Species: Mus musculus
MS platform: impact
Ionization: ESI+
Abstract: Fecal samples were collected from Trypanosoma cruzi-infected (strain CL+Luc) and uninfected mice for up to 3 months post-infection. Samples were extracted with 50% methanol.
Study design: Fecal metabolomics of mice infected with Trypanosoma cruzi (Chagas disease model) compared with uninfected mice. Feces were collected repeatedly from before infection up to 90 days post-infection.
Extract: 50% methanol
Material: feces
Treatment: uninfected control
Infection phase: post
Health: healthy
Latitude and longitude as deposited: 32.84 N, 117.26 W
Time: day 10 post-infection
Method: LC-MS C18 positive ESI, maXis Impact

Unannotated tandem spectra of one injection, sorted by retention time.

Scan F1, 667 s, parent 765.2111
Ion m/z, Intensity
716.492, 1000
716.819, 882
701.477, 759
716.150, 719
468.299, 565
424.279, 551
701.819, 520
447.287, 489
702.149, 461
117.094, 454
762.514, 454
679.457, 440
750.170, 437
762.017, 430
439.279, 423
555.368, 423
737.504, 395
723.490, 390

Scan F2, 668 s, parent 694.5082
Ion m/z, Intensity
692.218, 1000
692.464, 887
691.970, 576
692.719, 387
692.961, 375
460.300, 353
489.320, 325
438.289, 317
409.267, 297
668.121, 295
431.277, 278
467.307, 248
402.260, 240
389.251, 234
668.456, 230
496.329, 229
447.293, 225
518.344, 196

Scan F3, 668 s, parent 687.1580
Ion m/z, Intensity
667.454, 1000
667.791, 903
668.122, 791
438.289, 568
467.310, 476
621.415, 445
447.295, 411
685.453, 410
409.267, 388
380.246, 350
679.456, 335
389.251, 331
505.334, 307
563.375, 292
668.461, 284
438.787, 278
157.125, 277
117.094, 267

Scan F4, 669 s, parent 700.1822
Ion m/z, Intensity
696.712, 1000
696.961, 895
697.212, 680
697.472, 449
460.301, 379
447.294, 361
438.289, 346
505.338, 331
467.307, 327
679.461, 308
496.331, 299
491.320, 278
665.445, 270
117.094, 269
402.260, 261
696.471, 259
563.374, 256
621.415, 256

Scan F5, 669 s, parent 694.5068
Ion m/z, Intensity
692.216, 1000
692.469, 906
691.967, 772
692.718, 523
692.963, 451
431.278, 418
460.303, 407
402.260, 396
467.309, 391
438.286, 362
409.266, 325
489.325, 322
433.275, 295
496.331, 288
380.248, 278
117.094, 273
518.344, 254
373.240, 230

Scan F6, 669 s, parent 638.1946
Ion m/z, Intensity
403.246, 1000
635.421, 716
636.421, 667
541.346, 581
468.321, 574

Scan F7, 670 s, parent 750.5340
Ion m/z, Intensity
701.815, 1000
701.481, 999
702.142, 677
747.013, 496
679.464, 489
702.482, 471
446.288, 459
475.313, 435
687.141, 410
563.378, 389
175.135, 384
447.291, 362
730.836, 362
731.174, 362
702.831, 356
389.256, 314
409.280, 306
748.180, 303

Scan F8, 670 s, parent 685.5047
Ion m/z, Intensity
682.461, 1000
409.267, 447
682.802, 446
679.459, 399
447.292, 372
682.129, 371
621.419, 344
438.289, 326
389.251, 306
505.332, 300
380.246, 291
467.309, 288
683.133, 281
682.705, 261
681.955, 259
496.331, 253
682.202, 251
563.376, 243

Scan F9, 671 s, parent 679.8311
Ion m/z, Intensity
438.290, 1000
467.313, 857
447.295, 739
409.268, 697
496.330, 685
525.353, 542
389.251, 496
505.335, 489
117.095, 434
380.749, 381
409.771, 365
380.244, 358
438.791, 347
677.459, 329
467.813, 319
496.833, 314
621.419, 307
554.370, 292

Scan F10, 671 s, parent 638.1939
Ion m/z, Intensity
635.402, 1000
512.332, 774
163.001, 737
467.307, 686
453.795, 657
319.177, 620
453.300, 620
592.384, 584
117.094, 569

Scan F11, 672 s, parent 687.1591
Ion m/z, Intensity
685.454, 1000
679.462, 700
438.290, 697
447.295, 633
409.268, 608
467.309, 555
389.251, 524
496.329, 482
380.248, 478
621.414, 475
505.332, 411
563.374, 403
117.094, 381
467.814, 345
438.793, 338
496.834, 330
409.771, 320
525.353, 313

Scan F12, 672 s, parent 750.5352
Ion m/z, Intensity
701.811, 1000
687.142, 739
701.484, 692
117.095, 482
686.808, 476
438.289, 415
388.245, 395
702.151, 390
417.268, 374
563.378, 351
562.370, 340
467.808, 331
475.304, 326
446.288, 318
389.248, 302
186.127, 300
380.247, 294
447.298, 286

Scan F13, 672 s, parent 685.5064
Ion m/z, Intensity
682.464, 1000
438.290, 962
447.295, 954
496.333, 890
467.310, 881
679.463, 850
409.267, 710
380.248, 708
563.379, 691
389.250, 659
621.419, 653
438.793, 612
525.353, 603
467.812, 574
505.334, 535
496.838, 472
682.206, 467
554.370, 435

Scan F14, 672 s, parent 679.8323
Ion m/z, Intensity
438.287, 1000
467.311, 926
409.268, 875
380.247, 784
496.331, 674
389.253, 627
447.293, 612
438.792, 580
117.094, 527
496.832, 507
505.337, 471
351.229, 399
409.769, 395
525.352, 359
467.813, 354
554.373, 348
563.377, 347
175.136, 276

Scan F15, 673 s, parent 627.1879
Ion m/z, Intensity
624.450, 1000
90.979, 863
226.954, 744
624.095, 661
624.950, 625
624.357, 453

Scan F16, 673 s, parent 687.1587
Ion m/z, Intensity
685.455, 1000
679.457, 590
447.292, 579
467.311, 511
438.287, 507
409.268, 481
389.252, 421
621.418, 407
496.331, 400
380.249, 384
505.335, 304
117.095, 269

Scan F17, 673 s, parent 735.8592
Ion m/z, Intensity
687.138, 1000
686.799, 958
687.472, 949
716.489, 752
716.155, 502
511.339, 378
395.248, 271
482.319, 262
117.094, 255
688.143, 251
496.332, 244
732.841, 240
717.146, 239
687.806, 237
453.294, 233
716.820, 229
540.359, 226
733.487, 226

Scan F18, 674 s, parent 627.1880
Ion m/z, Intensity
624.454, 1000
624.957, 723
625.440, 595
170.036, 508

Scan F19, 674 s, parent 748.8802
Ion m/z, Intensity
745.506, 1000
745.836, 794
687.136, 711
702.151, 683
701.819, 680
745.166, 629
504.325, 607
686.800, 473
446.290, 469
701.480, 451
746.176, 376
395.256, 363
417.266, 362
438.286, 359
533.356, 318
746.508, 314
409.273, 311
737.494, 298

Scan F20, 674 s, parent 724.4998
Ion m/z, Intensity
701.814, 1000
701.480, 982
702.146, 760
702.483, 363
721.165, 344
721.494, 338
720.827, 324
702.817, 181
721.828, 175
687.137, 91
722.166, 85
686.800, 84
132.105, 78
703.148, 72
724.489, 59
371.240, 52
157.106, 42
395.253, 39

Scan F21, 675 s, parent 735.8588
Ion m/z, Intensity
687.470, 1000
687.135, 788
686.806, 547
482.317, 307
716.489, 299
438.289, 270
117.097, 259
409.269, 244
687.804, 240
716.163, 237
447.293, 220
679.459, 217
505.338, 214
563.379, 206
313.200, 204
732.986, 202
453.299, 201
366.232, 200

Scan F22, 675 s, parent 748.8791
Ion m/z, Intensity
745.841, 1000
745.167, 909
687.142, 893
745.508, 827
686.807, 646
701.487, 602
701.815, 594
446.285, 541
687.472, 505
621.412, 498
447.291, 464
417.265, 458
389.249, 439
702.152, 438
475.309, 401
737.501, 393
562.365, 369
380.246, 367

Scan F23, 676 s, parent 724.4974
Ion m/z, Intensity
721.161, 1000
701.815, 919
721.494, 761
720.824, 746
701.477, 721
702.150, 571
721.829, 413
702.482, 325
722.165, 177
132.105, 166
702.820, 129
686.797, 127
687.143, 112
687.468, 75
409.269, 73
86.101, 70
453.293, 68
722.506, 65

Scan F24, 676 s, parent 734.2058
Ion m/z, Intensity
687.138, 1000
686.799, 748
731.165, 462
687.477, 385
730.829, 290
467.311, 276
687.800, 253
731.502, 212
679.456, 201
709.471, 183
453.292, 170
389.249, 169
511.340, 168
731.834, 166
569.372, 154
732.166, 154
117.094, 149
496.327, 138

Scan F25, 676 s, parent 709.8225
Ion m/z, Intensity
687.139, 1000
686.803, 928
687.472, 739
687.806, 350
688.141, 134
706.483, 93
707.718, 86
707.970, 83
706.149, 82
707.468, 63
706.812, 56
708.221, 55
688.477, 50
707.155, 42

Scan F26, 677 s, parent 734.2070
Ion m/z, Intensity
687.140, 1000
686.807, 758
687.470, 536
731.163, 401
731.498, 341
482.315, 315
730.830, 282
438.289, 279
511.335, 263
424.272, 255
453.296, 244
687.809, 240
175.136, 222
117.095, 204
447.292, 200
496.333, 183
540.361, 175
505.332, 173

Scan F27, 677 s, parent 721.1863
Ion m/z, Intensity
701.480, 1000
701.816, 740
702.147, 581
718.727, 367
702.481, 292
718.979, 270
718.475, 170
719.480, 138
717.487, 137
99.085, 136
703.226, 133
132.104, 112
447.294, 102
621.423, 101
719.235, 100
505.329, 82
687.143, 82
496.326, 72

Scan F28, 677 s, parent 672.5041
Ion m/z, Intensity
670.455, 1000
670.205, 870
669.954, 674
670.703, 624
670.954, 504
108.088, 377
117.094, 340
447.294, 338
505.337, 326
175.137, 305
166.133, 278
99.084, 213
621.420, 205
389.252, 154
563.376, 147
669.467, 137
216.924, 134
233.174, 133

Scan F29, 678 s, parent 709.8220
Ion m/z, Intensity
687.137, 1000
686.803, 823
687.472, 642
687.804, 272
706.482, 148
706.819, 142
688.141, 138
706.148, 109
707.719, 87
707.967, 82
707.468, 76
707.148, 70
708.216, 43
688.471, 30
696.713, 24

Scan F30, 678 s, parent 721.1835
Ion m/z, Intensity
701.814, 1000
701.477, 723
702.143, 592
718.972, 428
719.223, 316
718.477, 295
717.989, 288
718.720, 284
132.106, 237
447.290, 217
621.421, 173
702.475, 163
409.270, 163
685.703, 159
438.286, 150
496.830, 147
175.136, 143
117.095, 123
